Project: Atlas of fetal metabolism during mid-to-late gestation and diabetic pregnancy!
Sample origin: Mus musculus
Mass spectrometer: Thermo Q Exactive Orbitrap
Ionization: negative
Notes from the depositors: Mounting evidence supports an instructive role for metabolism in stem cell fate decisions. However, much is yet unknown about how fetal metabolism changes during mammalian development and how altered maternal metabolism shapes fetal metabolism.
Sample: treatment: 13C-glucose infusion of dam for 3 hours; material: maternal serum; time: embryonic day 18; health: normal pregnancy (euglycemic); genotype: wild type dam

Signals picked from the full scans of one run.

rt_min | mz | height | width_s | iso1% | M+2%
11.06 | 286.9327 | 6.0e4 | 62 | - | -
11.06 | 289.9427 | 2.0e4 | 42 | - | -
11.06 | 255.0562 | 2.0e4 | 14 | - | -
11.06 | 237.0457 | 1.7e4 | 14 | - | -
11.06 | 246.9904 | 1.6e4 | 17 | - | -
11.06 | 313.0147 | 1.6e4 | 14 | - | -
11.06 | 161.0917 | 1.5e4 | 21 | - | -
11.11 | 273.0223 | 3.4e4 | 17 | - | -
11.11 | 277.0379 | 1.6e4 | 14 | - | -
11.17 | 182.9902 | 9.5e4 | 46 | - | -
11.17 | 94.9914 | 5.7e4 | 51 | - | -
11.17 | 96.0075 | 3.8e4 | 387 | - | -
11.23 | 274.9751 | 3.5e4 | 69 | - | -
11.23 | 190.9920 | 3.1e4 | 28 | - | -
11.23 | 190.9493 | 2.4e4 | 110 | - | -
11.29 | 521.9808 | 6.3e4 | 18 | - | -
11.29 | 187.1188 | 3.6e4 | 21 | - | -
11.35 | 94.9688 | 2.0e4 | 124 | - | -
11.40 | 159.1123 | 1.9e5 | 18 | 8 | -
11.40 | 386.0318 | 1.3e5 | 18 | - | -
11.40 | 279.0715 | 1.1e5 | 18 | - | -
11.40 | 199.1049 | 6.7e4 | 18 | - | -
11.40 | 182.9289 | 4.7e4 | 52 | - | -
11.40 | 243.0949 | 4.3e4 | 18 | - | -
11.40 | 265.0771 | 3.9e4 | 18 | - | -
11.40 | 301.0533 | 3.4e4 | 18 | - | -
11.40 | 408.0138 | 2.9e4 | 14 | - | -
11.40 | 305.0693 | 2.7e4 | 18 | - | -
11.40 | 371.0409 | 1.5e4 | 14 | - | -
11.46 | 182.9556 | 9.1e4 | 14 | - | -
11.46 | 237.8698 | 3.5e4 | 25 | - | -
11.46 | 162.8917 | 3.5e4 | 28 | - | -
11.46 | 156.8933 | 2.3e4 | 25 | - | -
11.46 | 236.8688 | 1.8e4 | 21 | - | -
11.46 | 254.9120 | 1.6e4 | 80 | - | -
11.52 | 174.9454 | 1.1e5 | 89 | - | -
11.52 | 240.8695 | 5.7e4 | 25 | - | -
11.52 | 238.8688 | 4.5e4 | 25 | - | -
11.52 | 234.8708 | 3.5e4 | 28 | - | -
11.52 | 160.8909 | 2.7e4 | 25 | - | -
11.52 | 242.8715 | 2.3e4 | 17 | - | -
11.52 | 239.8702 | 2.3e4 | 21 | - | -
11.52 | 159.8924 | 2.1e4 | 28 | - | -
11.52 | 158.8916 | 1.7e4 | 18 | - | -
11.52 | 274.9052 | 1.5e4 | 46 | - | -
11.52 | 164.8939 | 1.4e4 | 25 | - | -
11.58 | 248.0223 | 5.6e4 | 18 | - | -
11.58 | 286.0119 | 3.8e4 | 49 | - | -
11.58 | 134.9714 | 3.6e4 | 46 | - | -
11.58 | 214.9382 | 1.9e4 | 46 | - | -
11.58 | 198.9161 | 1.8e4 | 76 | - | -
11.58 | 167.9426 | 1.6e4 | 49 | - | -
11.58 | 204.0319 | 1.6e4 | 21 | - | -
11.64 | 118.9499 | 1.1e5 | 56 | - | -
11.64 | 206.9484 | 6.6e4 | 42 | - | -
11.64 | 136.9605 | 5.8e4 | 56 | - | -
11.64 | 250.9465 | 5.6e4 | 50 | - | -
11.64 | 196.9275 | 4.9e4 | 49 | - | -
11.64 | 182.9456 | 2.9e4 | 32 | - | -
11.64 | 174.9163 | 2.9e4 | 46 | - | -
11.64 | 236.9201 | 2.9e4 | 39 | - | -
11.64 | 294.9028 | 2.6e4 | 32 | - | -
11.64 | 260.8912 | 2.4e4 | 39 | - | -
11.64 | 307.9938 | 2.3e4 | 39 | - | -
11.64 | 238.9092 | 2.3e4 | 43 | - | -
11.64 | 272.0176 | 2.2e4 | 42 | - | -
11.64 | 392.8613 | 1.5e4 | 32 | - | -
11.64 | 134.9238 | 1.5e4 | 53 | - | -
11.70 | 122.9659 | 2.6e5 | 53 | - | -
11.70 | 188.9378 | 1.8e5 | 42 | - | -
11.70 | 158.9424 | 1.3e5 | 46 | - | -
11.70 | 140.9765 | 9.5e4 | 53 | - | -
11.70 | 182.9544 | 8.9e4 | 83 | - | -
11.70 | 224.9144 | 8.6e4 | 43 | - | -
11.70 | 204.9118 | 7.7e4 | 42 | - | -
11.70 | 250.0355 | 7.5e4 | 66 | - | -
11.70 | 166.9558 | 6.8e4 | 53 | - | -
11.70 | 138.9399 | 5.4e4 | 53 | - | -
11.70 | 244.9045 | 3.4e4 | 35 | - | -
11.70 | 194.9388 | 3.2e4 | 46 | - | -
11.70 | 264.9073 | 3.2e4 | 32 | - | -
11.70 | 180.9507 | 3.1e4 | 56 | - | -
11.70 | 254.9179 | 3.0e4 | 42 | - | -
11.70 | 312.0097 | 2.9e4 | 35 | - | -
11.70 | 358.8774 | 1.9e4 | 32 | - | -
11.70 | 258.9023 | 1.5e4 | 32 | - | -
11.70 | 310.8764 | 1.5e4 | 21 | - | -
11.76 | 184.9660 | 1.2e5 | 67 | - | -
11.76 | 206.0453 | 9.6e4 | 86 | - | -
11.76 | 228.9305 | 8.4e4 | 39 | - | -
11.76 | 94.9914 | 8.0e4 | 45 | - | -
11.76 | 182.8949 | 7.1e4 | 25 | - | -
11.76 | 328.9235 | 5.0e4 | 46 | - | -
11.76 | 320.8941 | 4.8e4 | 28 | 18 | -
11.76 | 185.0266 | 3.5e4 | 83 | - | -
11.76 | 314.8850 | 3.2e4 | 39 | - | -
11.76 | 290.0281 | 2.8e4 | 46 | - | -
11.76 | 240.8885 | 2.6e4 | 35 | - | -
11.76 | 162.9589 | 2.5e4 | 29 | - | -
11.76 | 300.9015 | 1.9e4 | 32 | - | -
11.76 | 360.8864 | 1.8e4 | 21 | - | -
11.76 | 360.8675 | 1.6e4 | 29 | - | -
11.76 | 400.8593 | 1.5e4 | 29 | - | -
11.76 | 378.8781 | 1.5e4 | 29 | - | -
11.76 | 336.8677 | 1.5e4 | 29 | - | -
11.76 | 467.9555 | 1.4e4 | 46 | - | -
11.82 | 298.9122 | 1.0e5 | 36 | 18 | -
11.82 | 394.0762 | 5.1e4 | 25 | - | -
11.82 | 323.1445 | 3.9e4 | 21 | - | -
11.82 | 231.9908 | 3.5e4 | 25 | - | -
11.82 | 280.9017 | 2.7e4 | 28 | - | -
11.82 | 260.9278 | 2.0e4 | 35 | - | -
11.82 | 178.9018 | 2.0e4 | 35 | - | -
11.82 | 485.1966 | 1.9e4 | 14 | - | -
11.82 | 202.0496 | 1.7e4 | 21 | - | -
11.88 | 327.0301 | 3.4e4 | 17 | - | -
11.88 | 357.0257 | 3.3e4 | 17 | - | -
11.88 | 350.0866 | 1.9e4 | 21 | - | -
11.88 | 138.9088 | 1.8e4 | 35 | - | -
11.94 | 287.0378 | 8.8e4 | 37 | - | -
11.94 | 153.0653 | 4.0e4 | 28 | - | -
11.94 | 307.0278 | 2.6e4 | 37 | - | -
11.99 | 194.9043 | 3.8e5 | 37 | - | -
11.99 | 291.0540 | 9.2e4 | 37 | - | -
11.99 | 246.9906 | 7.0e4 | 21 | - | -
11.99 | 195.9043 | 5.6e4 | 37 | - | -
11.99 | 272.8821 | 3.9e4 | 44 | - | -
11.99 | 455.1254 | 3.1e4 | 30 | - | -
11.99 | 184.8946 | 2.6e4 | 49 | - | -
11.99 | 230.0746 | 2.3e4 | 27 | - | -
11.99 | 305.0612 | 2.1e4 | 35 | - | -
11.99 | 196.8931 | 2.0e4 | 41 | - | -
11.99 | 459.1406 | 1.8e4 | 27 | - | -
11.99 | 159.0648 | 1.6e4 | 377 | - | -
11.99 | 276.8939 | 1.6e4 | 73 | - | -
12.05 | 117.9270 | 8.0e4 | 40 | - | -
12.05 | 245.0533 | 7.2e4 | 24 | - | -
12.05 | 216.9270 | 7.0e4 | 83 | - | -
12.05 | 115.9191 | 5.2e4 | 24 | - | -
12.05 | 267.0355 | 4.8e4 | 30 | - | -
12.05 | 343.0327 | 4.7e4 | 27 | - | -
12.05 | 245.0222 | 4.2e4 | 24 | - | -
12.05 | 476.1430 | 3.4e4 | 27 | - | -
12.05 | 435.1217 | 3.1e4 | 24 | - | -
12.05 | 367.0401 | 3.0e4 | 27 | - | -
12.05 | 145.1060 | 2.7e4 | 16 | - | -
12.05 | 335.0456 | 2.5e4 | 87 | - | -
12.05 | 417.1528 | 2.5e4 | 24 | - | -
12.05 | 574.0683 | 2.4e4 | 27 | - | -
12.05 | 301.0640 | 2.4e4 | 33 | - | -
12.05 | 191.0270 | 2.2e4 | 27 | - | -
12.05 | 186.1121 | 2.2e4 | 374 | - | -
12.05 | 397.0389 | 2.1e4 | 24 | - | -
12.05 | 553.1006 | 2.1e4 | 20 | - | -
12.05 | 118.9252 | 2.0e4 | 37 | - | -
12.05 | 377.1604 | 1.8e4 | 24 | - | -
12.05 | 381.0874 | 1.8e4 | 27 | - | -
12.05 | 359.1056 | 1.7e4 | 24 | - | -
12.10 | 237.1232 | 4.0e5 | 377 | 11 | -
12.10 | 229.0792 | 3.9e5 | 24 | 9 | -
12.10 | 169.0966 | 3.3e5 | 30 | 9 | -
12.10 | 291.2026 | 3.2e5 | 16 | 13 | -
12.10 | 353.1767 | 3.1e5 | 20 | 14 | -
12.10 | 433.1427 | 2.2e5 | 20 | 14 | -
12.10 | 243.0739 | 2.0e5 | 20 | - | -
12.10 | 146.0937 | 1.8e5 | 16 | - | -
12.10 | 241.0849 | 1.8e5 | 24 | - | -
12.10 | 251.0613 | 1.7e5 | 30 | 9 | -
12.10 | 481.2708 | 1.7e5 | 16 | 24 | -
12.10 | 397.1661 | 1.3e5 | 20 | 11 | -
12.10 | 329.1581 | 1.2e5 | 16 | - | -
12.10 | 419.1482 | 1.2e5 | 24 | 16 | -
12.10 | 345.0582 | 1.2e5 | 24 | - | -
12.10 | 356.1845 | 9.7e4 | 24 | 12 | -
12.10 | 334.1403 | 9.0e4 | 27 | - | -
12.10 | 423.0355 | 8.4e4 | 20 | - | -
12.10 | 351.1813 | 7.4e4 | 24 | - | -
12.10 | 308.0561 | 7.3e4 | 90 | - | -
12.10 | 281.0298 | 7.1e4 | 27 | - | -
12.10 | 521.2629 | 6.2e4 | 20 | - | -
12.10 | 479.2755 | 5.9e4 | 16 | - | -
12.10 | 385.0145 | 5.5e4 | 27 | - | -
12.10 | 449.1167 | 5.2e4 | 20 | - | -
12.10 | 591.1219 | 5.1e4 | 16 | - | -
12.10 | 413.1391 | 4.9e4 | 24 | - | -
12.10 | 306.0752 | 4.8e4 | 120 | - | -
12.10 | 601.2294 | 4.3e4 | 20 | - | -
12.10 | 165.0628 | 4.2e4 | 20 | - | -
12.10 | 118.0493 | 4.1e4 | 33 | - | -
12.10 | 327.0480 | 4.0e4 | 24 | - | -
12.10 | 293.1747 | 3.9e4 | 340 | - | -
12.10 | 447.0058 | 3.8e4 | 30 | - | -
12.10 | 369.1505 | 3.6e4 | 20 | - | -
12.10 | 497.2446 | 3.4e4 | 13 | - | -
12.10 | 445.0171 | 3.2e4 | 27 | - | -
12.10 | 154.0603 | 3.1e4 | 30 | - | -
12.10 | 425.0235 | 3.1e4 | 24 | - | -
12.10 | 524.9829 | 3.0e4 | 30 | - | -
12.10 | 143.0809 | 3.0e4 | 27 | - | -
12.10 | 252.9231 | 2.8e4 | 72 | - | -
12.10 | 457.0180 | 2.7e4 | 30 | - | -
12.10 | 504.9838 | 2.7e4 | 27 | - | -
12.10 | 545.2468 | 2.5e4 | 16 | 54 | -
12.10 | 181.0575 | 2.5e4 | 24 | - | -
12.10 | 344.0617 | 2.5e4 | 20 | - | -
12.10 | 192.9100 | 2.4e4 | 54 | - | -
12.10 | 615.0928 | 2.3e4 | 24 | - | -
12.10 | 587.2345 | 2.2e4 | 20 | - | -
12.10 | 285.0147 | 2.1e4 | 20 | - | -
12.10 | 285.0919 | 2.1e4 | 16 | - | -
12.10 | 475.1330 | 2.1e4 | 24 | - | -
12.10 | 251.9615 | 2.1e4 | 41 | - | -
12.10 | 381.2013 | 2.1e4 | 171 | - | -
12.10 | 188.0915 | 2.0e4 | 40 | - | -
12.10 | 203.0555 | 2.0e4 | 20 | - | -
12.10 | 341.0437 | 2.0e4 | 26 | - | -
12.10 | 156.0651 | 2.0e4 | 137 | - | -
12.10 | 513.1447 | 1.8e4 | 16 | - | -
12.10 | 524.2704 | 1.8e4 | 13 | - | -
12.10 | 511.1188 | 1.8e4 | 17 | - | -
12.10 | 196.9016 | 1.7e4 | 51 | - | -
12.10 | 350.1140 | 1.7e4 | 16 | - | -
12.10 | 649.3571 | 1.7e4 | 13 | - | -
12.10 | 184.0596 | 1.6e4 | 307 | - | -
12.10 | 408.9957 | 1.6e4 | 20 | - | -
12.10 | 316.8883 | 1.6e4 | 48 | - | -
12.10 | 422.0392 | 1.6e4 | 16 | - | -
12.10 | 307.0737 | 1.5e4 | 17 | - | -
12.10 | 191.0492 | 1.5e4 | 47 | - | -
12.10 | 118.9025 | 1.5e4 | 370 | - | -
12.16 | 269.0720 | 1.1e5 | 30 | 9 | -
12.16 | 199.0684 | 5.2e4 | 24 | - | -
12.16 | 278.9194 | 4.5e4 | 51 | - | -
12.16 | 201.0633 | 3.8e4 | 24 | - | -
12.16 | 145.1043 | 3.7e4 | 24 | - | -
12.16 | 356.8966 | 3.2e4 | 72 | - | -
12.16 | 120.0108 | 2.9e4 | 285 | - | -
12.16 | 145.1079 | 2.8e4 | 17 | - | -
12.16 | 145.0845 | 2.5e4 | 30 | - | -
12.16 | 428.9946 | 2.0e4 | 23 | - | -
12.16 | 595.0932 | 1.9e4 | 16 | - | -
12.16 | 185.0800 | 1.8e4 | 223 | - | -
12.16 | 325.1603 | 1.7e4 | 16 | - | -
12.16 | 141.0654 | 1.6e4 | 27 | - | -
12.16 | 429.1582 | 1.6e4 | 20 | - | -
12.16 | 100.9319 | 1.5e4 | 16 | - | -
12.22 | 145.0488 | 1.2e5 | 20 | - | -
12.22 | 182.9547 | 8.7e4 | 82 | - | -
12.22 | 223.0866 | 5.3e4 | 33 | - | -
12.22 | 138.9859 | 4.4e4 | 120 | - | -
12.22 | 349.0296 | 3.4e4 | 30 | - | -
12.22 | 351.0185 | 1.9e4 | 30 | - | -
12.22 | 338.8853 | 1.6e4 | 65 | - | -
12.22 | 293.0778 | 1.6e4 | 20 | - | -
12.27 | 182.8956 | 8.7e4 | 20 | - | -
12.27 | 427.0064 | 5.9e4 | 33 | - | -
12.27 | 145.1415 | 4.4e4 | 27 | - | -
12.27 | 389.0222 | 2.5e4 | 33 | - | -
12.27 | 426.0103 | 1.7e4 | 23 | - | -
12.27 | 374.1326 | 1.5e4 | 30 | - | -
12.33 | 466.9986 | 2.3e4 | 23 | - | -
12.38 | 276.9306 | 1.3e5 | 173 | - | -
12.38 | 184.9663 | 8.6e4 | 37 | - | -
12.38 | 260.9089 | 2.1e4 | 69 | - | -
12.38 | 196.9274 | 1.7e4 | 13 | - | -
12.44 | 182.9957 | 3.7e4 | 68 | - | -
12.44 | 363.1723 | 2.8e4 | 17 | - | -
12.44 | 228.9306 | 2.6e4 | 13 | - | -
12.44 | 182.9265 | 1.7e4 | 30 | - | -
12.49 | 341.1902 | 1.3e5 | 20 | 15 | -
12.49 | 182.9557 | 8.6e4 | 30 | - | -
12.49 | 380.9039 | 2.6e4 | 113 | - | -
12.55 | 182.9792 | 2.9e4 | 37 | - | -
12.55 | 173.0866 | 2.6e4 | 17 | - | -
12.55 | 171.0761 | 2.4e4 | 145 | - | -
12.61 | 182.8975 | 8.8e4 | 78 | - | -
12.61 | 173.0423 | 8.5e4 | 20 | - | -
12.61 | 173.1649 | 7.9e4 | 10 | - | -
12.61 | 173.1102 | 6.3e4 | 24 | - | -
12.61 | 173.1294 | 6.2e4 | 27 | - | -
12.61 | 355.0539 | 5.2e4 | 27 | - | -
12.61 | 377.0355 | 3.4e4 | 34 | - | -
12.61 | 173.1181 | 2.9e4 | 20 | - | -
12.61 | 156.1012 | 2.1e4 | 381 | - | -
12.61 | 372.0680 | 2.0e4 | 27 | - | -
12.61 | 321.0837 | 1.6e4 | 24 | - | -
12.61 | 667.4308 | 1.6e4 | 14 | - | -
12.61 | 433.0307 | 1.6e4 | 20 | - | -
12.66 | 271.0802 | 1.8e5 | 27 | 10 | -
12.66 | 391.1783 | 1.7e5 | 20 | 18 | -
12.66 | 543.3070 | 1.7e5 | 17 | 23 | -
12.66 | 174.1004 | 1.6e5 | 20 | - | -
12.66 | 384.1905 | 1.3e5 | 27 | 18 | -
12.66 | 695.4366 | 1.2e5 | 13 | 42 | -
12.66 | 279.0675 | 1.1e5 | 34 | 11 | -
12.66 | 182.9874 | 1.0e5 | 44 | - | -
12.66 | 565.2888 | 1.0e5 | 17 | 26 | -
12.66 | 445.1911 | 1.0e5 | 20 | 18 | -
12.66 | 373.0642 | 9.1e4 | 27 | 15 | -
12.66 | 156.0762 | 8.8e4 | 20 | - | -
12.66 | 211.0587 | 8.4e4 | 27 | 11 | -
12.66 | 467.1728 | 6.5e4 | 20 | 18 | -
12.66 | 385.1704 | 6.0e4 | 20 | - | -
12.66 | 717.4182 | 4.7e4 | 13 | 44 | -
12.66 | 619.3018 | 4.5e4 | 17 | - | -
12.66 | 558.3013 | 4.1e4 | 20 | - | -
12.66 | 583.3251 | 4.1e4 | 13 | - | -
12.66 | 251.0930 | 4.0e4 | 24 | - | -
12.66 | 475.1599 | 3.8e4 | 24 | - | -
12.66 | 489.1546 | 3.7e4 | 24 | 26 | -
12.66 | 407.1518 | 3.2e4 | 20 | - | -
12.66 | 739.4002 | 3.0e4 | 13 | - | -
12.66 | 176.1131 | 2.9e4 | 20 | - | -
12.66 | 485.0236 | 2.8e4 | 30 | - | -
12.66 | 580.2831 | 2.8e4 | 17 | - | -
12.66 | 641.2843 | 2.7e4 | 13 | - | -
12.66 | 395.0459 | 2.4e4 | 30 | - | -
12.66 | 329.0698 | 2.3e4 | 24 | - | -
12.66 | 587.2708 | 2.2e4 | 20 | - | -
12.66 | 547.1751 | 2.2e4 | 13 | - | -
12.66 | 273.0597 | 2.2e4 | 30 | - | -
12.66 | 104.9985 | 2.1e4 | 124 | - | -
12.66 | 529.1646 | 1.8e4 | 17 | - | -
12.66 | 569.1571 | 1.8e4 | 17 | - | -
12.66 | 313.0981 | 1.8e4 | 24 | - | -
12.66 | 309.0358 | 1.7e4 | 24 | - | -
12.66 | 435.1676 | 1.7e4 | 20 | - | -
12.66 | 433.1723 | 1.6e4 | 13 | - | -
12.66 | 387.1116 | 1.5e4 | 27 | - | -
12.66 | 629.1238 | 1.5e4 | 20 | - | -
12.72 | 235.0775 | 1.8e5 | 30 | 9 | -
12.72 | 293.0620 | 1.5e5 | 34 | 9 | -
12.72 | 178.0582 | 1.4e5 | 27 | 7 | -
12.72 | 257.0855 | 1.2e5 | 27 | - | -
12.72 | 173.1262 | 1.0e5 | 20 | - | -
12.72 | 451.0412 | 6.0e4 | 30 | 22 | -
12.72 | 184.9853 | 3.2e4 | 124 | - | -
12.72 | 173.1334 | 2.8e4 | 20 | - | -
12.72 | 295.0414 | 2.7e4 | 30 | - | -
12.72 | 184.9525 | 2.5e4 | 17 | - | -
12.72 | 251.0516 | 2.5e4 | 30 | - | -
12.72 | 407.0468 | 2.4e4 | 30 | - | -
12.72 | 184.9681 | 1.9e4 | 13 | - | -
12.72 | 173.0727 | 1.9e4 | 24 | - | -
12.77 | 301.0493 | 8.0e4 | 37 | - | -
12.77 | 173.0805 | 5.3e4 | 13 | - | -
12.77 | 362.1464 | 4.9e4 | 34 | - | -
12.77 | 455.0125 | 3.6e4 | 34 | - | -
12.77 | 476.9941 | 2.1e4 | 30 | - | -
12.77 | 417.0283 | 1.6e4 | 27 | - | -
12.83 | 317.0231 | 1.9e4 | 30 | - | -
12.83 | 337.0258 | 1.4e4 | 30 | - | -
12.94 | 164.9823 | 4.1e4 | 93 | - | -
12.94 | 302.9269 | 2.3e4 | 78 | - | -
12.94 | 94.9692 | 1.8e4 | 59 | - | -
13.00 | 198.9528 | 2.1e5 | 162 | - | -
13.00 | 258.9199 | 1.4e5 | 180 | - | -
13.00 | 317.8725 | 4.0e4 | 17 | - | -
13.00 | 242.9601 | 2.8e4 | 55 | - | -
13.00 | 186.9640 | 2.0e4 | 110 | - | -
13.00 | 163.9859 | 1.9e4 | 77 | - | -
13.06 | 114.9313 | 7.8e4 | 14 | - | -
13.06 | 275.9340 | 3.7e4 | 108 | - | -
13.06 | 134.9175 | 3.7e4 | 14 | - | -
13.06 | 249.0933 | 2.9e4 | 21 | - | -
13.06 | 199.9524 | 2.6e4 | 134 | - | -
13.06 | 184.9525 | 2.2e4 | 21 | - | -
13.06 | 285.0958 | 2.1e4 | 17 | - | -
13.06 | 196.9745 | 1.9e4 | 14 | - | -
13.06 | 293.0832 | 1.9e4 | 21 | - | -
13.06 | 264.9422 | 1.8e4 | 59 | - | -
13.12 | 220.9348 | 1.2e5 | 119 | - | -
13.12 | 209.1005 | 1.1e5 | 24 | - | -
13.12 | 280.9018 | 3.6e4 | 119 | - | -
13.12 | 307.0778 | 2.2e4 | 21 | - | -
13.12 | 184.8947 | 2.1e4 | 21 | - | -
13.12 | 315.0648 | 1.9e4 | 17 | - | -
13.12 | 260.9167 | 1.5e4 | 152 | - | -
13.12 | 236.9090 | 1.5e4 | 105 | - | -
13.17 | 335.9006 | 2.6e4 | 122 | - | -
13.17 | 259.9195 | 2.3e4 | 194 | - | -
13.17 | 182.9269 | 2.1e4 | 38 | - | -
13.17 | 360.8673 | 1.8e4 | 63 | - | -
13.17 | 400.8590 | 1.5e4 | 81 | - | -
13.23 | 257.9236 | 4.1e4 | 129 | - | -
13.23 | 260.9281 | 3.7e4 | 88 | - | -
13.23 | 160.9680 | 2.7e4 | 84 | - | -
13.23 | 277.9301 | 2.5e4 | 169 | - | -
13.23 | 300.9019 | 2.0e4 | 200 | - | -
13.23 | 380.8602 | 1.5e4 | 63 | - | -
13.29 | 298.9123 | 1.5e5 | 126 | 17 | -
13.29 | 336.8969 | 7.7e4 | 180 | 28 | -
13.29 | 320.8945 | 7.0e4 | 119 | - | -
13.29 | 118.9499 | 6.9e4 | 196 | - | -
13.29 | 197.9564 | 5.3e4 | 159 | - | -
13.29 | 136.9605 | 3.6e4 | 186 | - | -
13.29 | 234.9824 | 1.8e4 | 196 | - | -
13.35 | 182.9546 | 8.2e4 | 190 | - | -
13.35 | 180.9507 | 2.2e4 | 182 | - | -
13.41 | 254.9805 | 1.1e5 | 21 | - | -
